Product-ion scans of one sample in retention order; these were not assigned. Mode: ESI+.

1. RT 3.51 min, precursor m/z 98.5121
87.0046(944)
96.0092(999)

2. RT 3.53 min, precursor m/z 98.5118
77.9996(221)
86.0088(138)
87.0031(999)
96.0085(629)

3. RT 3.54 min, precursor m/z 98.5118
77.9988(302)
87.0034(383)
96.0087(999)

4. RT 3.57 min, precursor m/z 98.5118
87.0040(999)
88.0022(170)
95.0124(157)
96.0089(841)

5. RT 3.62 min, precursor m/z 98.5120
77.9967(184)
87.0033(614)
88.9537(162)
91.8913(206)
96.0077(999)

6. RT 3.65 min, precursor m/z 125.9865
84.9588(999)
102.9744(130)
112.9770(120)
125.9833(51)

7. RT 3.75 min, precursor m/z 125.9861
84.9587(999)
102.9681(53)
116.0231(107)
116.9664(64)
125.9850(82)

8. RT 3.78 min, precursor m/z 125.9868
83.9537(170)
84.0437(87)
84.9585(999)
102.9694(224)
124.0490(51)

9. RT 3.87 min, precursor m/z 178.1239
79.0528(123)
90.9486(111)
91.0525(111)
119.0462(67)
130.9979(87)
146.9556(95)
149.0142(127)
167.0273(246)
173.9455(59)
178.1250(999)

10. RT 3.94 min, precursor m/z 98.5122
87.0030(703)
88.0034(101)
88.0237(69)
96.0088(999)

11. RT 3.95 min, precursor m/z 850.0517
247.9308(95)
359.9415(86)
543.9555(78)
581.4698(88)
603.9587(72)
655.9715(82)
675.9728(223)
677.3733(61)
693.9879(95)
732.4539(65)
808.0001(999)
809.0146(284)
810.0124(80)
850.0422(534)

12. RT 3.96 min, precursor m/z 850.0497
175.9883(54)
343.9332(42)
401.2370(47)
523.9644(58)
538.8704(46)
572.3220(51)
581.1529(43)
655.9883(54)
675.9780(93)
723.6472(58)
808.0024(999)
809.0054(182)
809.9884(76)
850.0449(727)

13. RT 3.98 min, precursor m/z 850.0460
175.9866(87)
245.9391(133)
254.9598(80)
324.2990(119)
461.9748(60)
480.8067(80)
675.9888(62)
683.0142(69)
745.1692(64)
773.3417(66)
807.9341(76)
807.9977(999)
809.0068(220)
850.0450(701)

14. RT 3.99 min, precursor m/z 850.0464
283.1295(118)
299.9263(103)
320.9182(112)
368.9973(100)
455.5247(100)
463.3366(109)
518.8512(118)
555.3179(109)
608.3931(115)
621.8436(103)
675.9746(274)
808.0016(999)
808.9861(358)
850.0582(921)

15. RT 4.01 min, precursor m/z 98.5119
78.0011(379)
87.0027(999)
88.0241(379)
96.0105(946)

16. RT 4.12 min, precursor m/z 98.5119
77.9982(161)
87.0040(786)
96.0090(999)

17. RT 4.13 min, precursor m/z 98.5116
87.0035(999)
92.8997(264)
95.0234(211)
96.0088(217)

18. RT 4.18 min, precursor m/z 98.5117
77.9930(588)
87.0034(999)
90.9456(411)
95.0171(646)
96.0070(764)

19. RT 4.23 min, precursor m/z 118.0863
100.0785(118)
118.0858(999)

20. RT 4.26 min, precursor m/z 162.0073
122.0473(507)
134.9608(400)
137.0587(415)
137.9706(292)
139.9790(953)
149.0640(538)
151.0430(353)
151.0657(999)
160.0711(876)

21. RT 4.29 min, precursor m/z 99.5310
87.0027(351)
87.5048(806)
89.5050(491)
90.6013(631)
90.7386(385)
90.9464(841)
96.0073(999)

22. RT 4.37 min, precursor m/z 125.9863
84.9379(152)
84.9605(999)
102.9675(232)
115.9638(76)

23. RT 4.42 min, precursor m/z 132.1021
86.0947(191)
103.0219(68)
112.9618(38)
113.9623(243)
132.0994(999)

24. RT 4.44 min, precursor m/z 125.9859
84.9602(999)
116.9708(97)
120.9767(51)

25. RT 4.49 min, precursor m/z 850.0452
227.9347(59)
415.7987(45)
435.3452(45)
451.9553(37)
571.4313(45)
608.9885(43)
627.9838(41)
655.9380(39)
737.0898(39)
743.3723(43)
807.8987(55)
808.0020(999)
808.9893(204)
850.0480(536)

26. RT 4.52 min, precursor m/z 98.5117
87.0040(999)
96.0078(535)

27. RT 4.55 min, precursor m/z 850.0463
166.0574(56)
182.0549(65)
235.9455(74)
373.9744(56)
502.3431(50)
675.9818(103)
693.9785(88)
707.3900(52)
712.4409(52)
724.4061(68)
781.0213(54)
807.9973(999)
808.9982(288)
850.0455(486)

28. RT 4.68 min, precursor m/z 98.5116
78.0002(343)
86.0067(358)
87.0028(999)
90.9460(358)
96.0117(462)

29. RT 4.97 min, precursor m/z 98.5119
87.0027(999)
95.0114(228)
96.0085(751)

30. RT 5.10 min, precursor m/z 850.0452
175.9913(57)
263.3102(44)
299.0757(54)
299.9329(53)
451.9326(53)
543.9621(64)
563.9504(60)
663.6270(45)
675.9760(187)
676.9512(53)
693.9908(52)
807.9980(999)
808.9933(147)
850.0567(407)

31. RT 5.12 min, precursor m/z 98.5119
77.9004(297)
77.9826(259)
87.0055(999)
92.0488(99)
96.0092(252)

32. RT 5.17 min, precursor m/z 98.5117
86.9043(301)
87.0036(999)
96.0083(677)

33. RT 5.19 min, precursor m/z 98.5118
78.0034(350)
87.0043(999)
95.0348(182)
96.0089(401)
97.0089(255)

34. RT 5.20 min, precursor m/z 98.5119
77.9982(109)
79.0154(224)
88.0016(55)
96.0106(999)

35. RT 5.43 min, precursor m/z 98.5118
86.0062(131)
87.0030(396)
96.0098(999)
97.0084(98)

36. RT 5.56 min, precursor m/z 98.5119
78.0010(201)
86.0074(142)
87.0035(999)
96.0099(739)

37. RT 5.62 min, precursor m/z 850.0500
245.9386(93)
254.9795(86)
459.8609(48)
655.9679(54)
675.9849(79)
731.3581(55)
782.2749(50)
787.0807(48)
807.6284(50)
807.8326(57)
807.9158(107)
808.0007(999)
809.0075(193)
850.0532(314)

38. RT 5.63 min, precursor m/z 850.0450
76.0235(46)
188.9993(44)
227.9294(52)
245.9421(63)
415.1562(47)
431.9476(63)
543.9612(75)
563.9603(66)
675.9865(63)
676.9825(78)
807.9996(999)
809.0032(253)
810.0014(44)
850.0485(480)

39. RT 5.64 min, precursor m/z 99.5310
87.0068(899)
88.0003(699)
90.9458(979)
96.0076(999)
97.0106(659)

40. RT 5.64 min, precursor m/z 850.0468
226.0781(60)
245.9374(67)
299.9373(60)
318.1236(54)
597.0186(58)
666.2966(65)
675.9943(152)
680.7105(61)
724.9907(67)
745.2411(58)
808.0002(999)
809.0092(161)
848.0240(60)
850.0520(568)

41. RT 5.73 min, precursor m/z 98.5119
86.0085(359)
86.0265(171)
87.0025(452)
96.0086(999)
97.0102(290)

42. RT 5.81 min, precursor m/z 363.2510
99.1153(218)
119.0837(136)
145.1243(109)
149.0243(999)
165.0892(148)
167.0363(152)
201.9549(113)
266.1558(148)
269.0029(113)
297.0049(132)
299.1941(136)
329.7104(159)
339.1422(136)
339.2244(218)

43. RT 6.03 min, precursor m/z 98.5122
86.9886(127)
87.0038(512)
90.9492(80)
96.0103(999)

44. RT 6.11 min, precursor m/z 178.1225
119.0507(86)
131.0010(124)
132.0040(86)
134.0112(107)
136.8789(47)
136.9376(81)
142.0390(81)
144.0342(150)
147.0294(107)
167.0235(201)
178.1201(999)

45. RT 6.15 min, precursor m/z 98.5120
87.0041(999)
87.9964(82)
96.0107(309)

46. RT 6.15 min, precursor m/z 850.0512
245.9321(45)
271.0073(54)
349.1595(52)
431.9446(62)
451.9523(68)
595.3695(47)
618.7493(43)
655.9641(50)
776.0197(45)
807.9955(999)
808.6637(48)
809.0035(118)
844.0325(57)
850.0463(745)

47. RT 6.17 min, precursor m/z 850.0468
315.9434(31)
331.2258(33)
359.9469(31)
471.1029(34)
498.9842(41)
543.9746(44)
655.9872(52)
675.9801(93)
678.9479(33)
807.9316(54)
807.9996(999)
808.9581(120)
809.0076(175)
850.0458(531)

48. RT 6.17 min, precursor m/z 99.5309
78.0010(400)
83.0853(654)
87.0028(999)
95.0069(654)
97.0084(726)
97.0260(454)

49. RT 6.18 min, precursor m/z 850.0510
230.9296(35)
245.9337(76)
451.9445(33)
543.9971(36)
554.2889(35)
620.5826(34)
655.9692(44)
675.9816(90)
734.8521(34)
788.0148(55)
807.8949(38)
808.0001(999)
808.9987(144)
850.0405(454)

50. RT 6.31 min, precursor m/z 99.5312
79.0186(506)
83.0853(373)
87.0020(999)
88.0231(413)
96.0101(653)
97.0087(440)
98.0125(160)

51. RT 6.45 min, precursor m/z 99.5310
79.0180(538)
83.0876(711)
87.0017(999)
88.0033(461)
90.9474(269)
97.0094(788)

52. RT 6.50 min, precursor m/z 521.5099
203.0829(126)
310.9217(145)
339.2242(249)
375.1798(126)
395.4770(153)
451.4895(165)
456.0429(145)
458.8510(161)
469.4409(176)
489.8201(157)
498.4866(501)
499.4961(130)
507.5018(999)
517.0039(126)

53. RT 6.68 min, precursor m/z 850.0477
411.9378(39)
451.9628(36)
510.3165(44)
543.9536(88)
563.9618(56)
649.5971(38)
675.9907(119)
676.9789(41)
795.0103(40)
807.7550(40)
807.9980(999)
808.1164(52)
809.0072(130)
850.0444(630)

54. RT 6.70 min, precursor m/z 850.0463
153.9850(55)
175.9881(81)
299.9238(51)
359.9511(60)
431.9476(77)
451.9509(55)
520.9625(52)
543.9631(73)
675.9810(138)
695.9813(55)
808.0033(999)
809.0185(191)
809.9901(52)
850.0566(629)

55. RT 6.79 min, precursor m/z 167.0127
84.9604(999)
102.9651(148)
109.0010(45)
113.9561(103)
122.0869(90)
124.0861(152)
125.9887(312)
126.0810(127)
140.9509(53)
143.9976(806)
145.0012(82)
150.0604(103)
162.0054(251)

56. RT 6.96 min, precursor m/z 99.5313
77.9975(651)
87.0052(999)
90.9409(454)
96.0080(575)
96.1201(303)

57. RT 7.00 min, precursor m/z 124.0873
84.9597(193)
91.0206(113)
93.0425(42)
107.0698(102)
124.0864(999)

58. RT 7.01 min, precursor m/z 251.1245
83.0863(94)
111.9844(116)
182.0065(56)
184.9908(53)
191.0878(113)
195.0994(63)
215.9793(75)
216.0893(103)
219.1347(103)
224.9697(41)
237.0052(69)
241.0881(97)
251.1254(999)

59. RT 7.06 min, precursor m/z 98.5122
77.5004(130)
87.0032(404)
96.0077(302)
98.5127(999)

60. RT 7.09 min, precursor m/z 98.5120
87.0042(999)
96.0093(445)

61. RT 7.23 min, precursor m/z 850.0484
153.0721(66)
299.9221(53)
317.9348(50)
348.9824(59)
543.9899(94)
655.9755(60)
675.9742(110)
734.9363(47)
808.0004(999)
808.9536(64)
809.0045(291)
810.0172(70)
817.8047(56)
850.0495(537)

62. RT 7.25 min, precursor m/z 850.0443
81.0284(44)
115.0860(47)
240.1705(46)
543.9500(47)
563.9616(46)
648.3757(39)
675.9833(161)
693.9778(63)
807.8463(58)
807.9991(999)
809.0035(122)
810.0069(57)
841.4445(46)
850.0541(316)

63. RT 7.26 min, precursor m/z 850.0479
274.9691(55)
360.1999(54)
543.9573(153)
563.9709(58)
586.9479(42)
675.9747(68)
693.9820(64)
744.0060(42)
766.0663(42)
802.8106(57)
807.9995(999)
808.9908(105)
809.0157(102)
850.0438(367)

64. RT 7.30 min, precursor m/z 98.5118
77.9960(191)
87.0044(999)
88.0271(375)
96.0124(463)
96.8978(132)

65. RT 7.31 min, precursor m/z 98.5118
86.0262(129)
88.0055(71)
88.0227(133)
96.0091(999)
96.0304(125)

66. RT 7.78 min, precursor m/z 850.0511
245.9360(56)
247.9311(102)
319.9393(59)
431.9539(58)
435.0396(58)
471.9513(119)
541.9814(59)
563.9603(87)
564.9618(65)
675.9885(138)
807.9967(999)
808.2971(70)
809.0118(442)
850.0463(805)

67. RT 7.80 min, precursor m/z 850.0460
245.9337(62)
299.9387(48)
339.9436(59)
423.9342(52)
499.1830(48)
563.9754(46)
675.9830(125)
695.9855(82)
700.1015(45)
807.9963(999)
808.3344(45)
809.0012(227)
847.0223(52)
850.0488(935)

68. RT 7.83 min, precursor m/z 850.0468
319.9321(40)
359.9464(55)
543.9571(55)
547.0213(38)
601.1880(38)
655.9783(72)
674.9484(38)
675.9808(166)
695.9941(57)
807.8766(37)
808.0016(999)
809.0125(234)
836.7815(47)
850.0461(492)

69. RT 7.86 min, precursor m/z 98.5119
79.0169(164)
86.0016(164)
87.0040(645)
88.0045(253)
88.0220(164)
95.0100(95)
96.0091(999)

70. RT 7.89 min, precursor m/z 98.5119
77.9964(151)
86.9871(140)
87.0048(999)
88.0047(190)
88.0236(184)
96.0082(619)

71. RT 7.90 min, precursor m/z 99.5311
82.0147(200)
83.0834(182)
87.0024(999)
88.0239(652)
91.0264(217)
96.0103(495)
97.0288(278)
98.0101(487)

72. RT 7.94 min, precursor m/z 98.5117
77.9995(405)
87.0026(999)
88.0025(172)
88.0253(141)
90.9473(135)
95.0089(165)
95.9943(178)
96.0119(779)

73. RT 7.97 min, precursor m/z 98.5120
77.9984(216)
86.0053(313)
87.0043(999)
87.1078(127)
96.0094(766)

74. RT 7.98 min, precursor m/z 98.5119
76.0269(149)
86.0028(133)
87.0056(999)
90.9464(89)
96.0093(423)
97.0069(117)

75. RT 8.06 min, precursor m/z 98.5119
87.0041(999)
88.0114(96)
88.0736(96)
90.0004(103)
90.9479(99)
95.9806(106)
96.0081(287)
96.0444(64)

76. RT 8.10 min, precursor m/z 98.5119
86.0065(280)
87.0026(999)
96.0100(353)

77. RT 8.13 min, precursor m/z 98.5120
82.9981(180)
87.0033(460)
96.0103(999)

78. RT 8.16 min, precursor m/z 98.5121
76.9990(207)
79.0183(528)
86.0054(273)
87.0032(641)
96.0100(999)
97.0112(528)

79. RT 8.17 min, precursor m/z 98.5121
87.0040(999)
88.0027(186)
88.0255(156)
95.0128(146)
96.0102(587)
97.0010(161)

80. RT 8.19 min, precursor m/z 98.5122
75.0053(200)
77.9977(193)
87.0027(344)
88.0065(255)
89.0130(207)
96.0100(999)

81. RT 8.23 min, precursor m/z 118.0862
100.0754(62)
118.0863(999)

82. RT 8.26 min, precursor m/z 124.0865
100.0272(63)
124.0880(999)

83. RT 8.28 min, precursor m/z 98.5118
77.9965(203)
87.0032(999)
96.0089(485)

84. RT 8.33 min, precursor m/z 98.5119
87.0025(230)
96.0087(999)

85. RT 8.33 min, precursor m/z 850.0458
246.9312(66)
247.9340(43)
258.9787(43)
451.9542(66)
464.2064(46)
541.1762(61)
543.9565(107)
583.9861(57)
675.9829(119)
696.9932(45)
807.9083(51)
807.9997(999)
809.0074(192)
850.0518(432)

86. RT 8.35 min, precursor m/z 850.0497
175.9915(51)
236.9644(67)
451.9648(44)
473.8000(49)
563.9646(63)
610.7021(44)
656.0006(47)
675.9749(68)
695.9866(49)
807.9957(999)
808.1354(49)
809.0119(176)
827.0641(43)
850.0464(391)

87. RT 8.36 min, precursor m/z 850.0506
120.0841(36)
391.9355(42)
403.9530(39)
543.9626(95)
563.9662(82)
675.9809(136)
807.9251(54)
808.0023(999)
809.0170(182)
809.9977(47)
811.0109(47)
832.3372(39)
850.0411(223)
850.0556(238)

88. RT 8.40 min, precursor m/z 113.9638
90.9492(461)
113.9632(999)

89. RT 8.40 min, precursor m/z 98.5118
87.0030(784)
88.0025(594)
88.0235(250)
95.0291(198)
96.0094(999)
97.0085(276)

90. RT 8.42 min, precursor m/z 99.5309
77.9984(296)
87.0019(642)
88.0041(367)
96.0092(999)
97.0088(662)
97.0272(224)

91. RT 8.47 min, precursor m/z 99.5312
79.0205(321)
83.0463(168)
87.0036(999)
88.0259(219)
90.9449(160)
91.0287(262)
96.0066(328)
97.0088(510)
97.0286(102)

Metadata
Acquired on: maXis
Sample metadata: method: reverse phase C18, ESI positive, maXis Impact HD; run type: blank
Data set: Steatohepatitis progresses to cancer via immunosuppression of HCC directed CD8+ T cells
